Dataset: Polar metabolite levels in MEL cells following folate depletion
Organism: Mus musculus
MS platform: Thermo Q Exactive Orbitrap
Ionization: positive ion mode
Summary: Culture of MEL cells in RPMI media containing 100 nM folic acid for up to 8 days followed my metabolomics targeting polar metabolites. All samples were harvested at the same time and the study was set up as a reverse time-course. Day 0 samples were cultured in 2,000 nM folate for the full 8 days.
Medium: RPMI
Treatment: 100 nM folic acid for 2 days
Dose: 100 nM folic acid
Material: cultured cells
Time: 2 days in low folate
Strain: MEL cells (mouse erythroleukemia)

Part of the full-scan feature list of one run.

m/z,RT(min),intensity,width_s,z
74.096,0.16,8.7e6,6,-
74.096,0.31,7.6e6,10,-
74.096,0.39,5.9e6,6,-
74.096,0.43,5.2e6,6,-
74.096,0.78,4.0e6,53,-
383.399,1.32,1.0e6,58,-
124.087,1.35,2.2e6,6,-
385.273,1.57,4.6e6,4,1
838.557,1.57,4.4e6,7,1
884.541,1.57,3.7e6,7,1
339.289,1.57,3.3e6,5,1
577.518,1.57,1.6e6,7,1
812.543,1.57,1.4e6,7,1
836.542,1.59,2.5e6,6,1
810.528,1.59,2.2e6,7,1
902.393,1.59,2.0e6,7,1
902.573,1.59,1.6e6,9,1
904.589,1.59,1.5e6,6,1
930.424,1.59,1.4e6,6,-
808.512,1.59,1.3e6,6,1
834.529,1.59,1.3e6,7,1
885.366,1.59,1.3e6,7,1
832.583,1.62,1.6e7,10,1
792.588,1.62,5.2e6,14,-
740.521,1.62,4.5e6,17,1
764.520,1.62,3.8e6,11,1
830.567,1.62,3.4e6,10,1
738.505,1.62,2.3e6,14,1
854.567,1.62,1.5e6,11,1
724.526,1.62,1.4e6,20,1
858.595,1.62,1.3e6,10,1
752.519,1.62,1.2e6,14,1
750.538,1.62,1.2e6,23,1
760.510,1.62,1.0e6,9,-
860.614,1.62,1.0e6,11,-
536.165,1.62,9.5e5,7,1
391.283,1.62,2.3e7,9,1
436.341,1.62,1.2e7,10,1
786.598,1.64,7.5e7,20,1
784.583,1.64,3.4e7,16,1
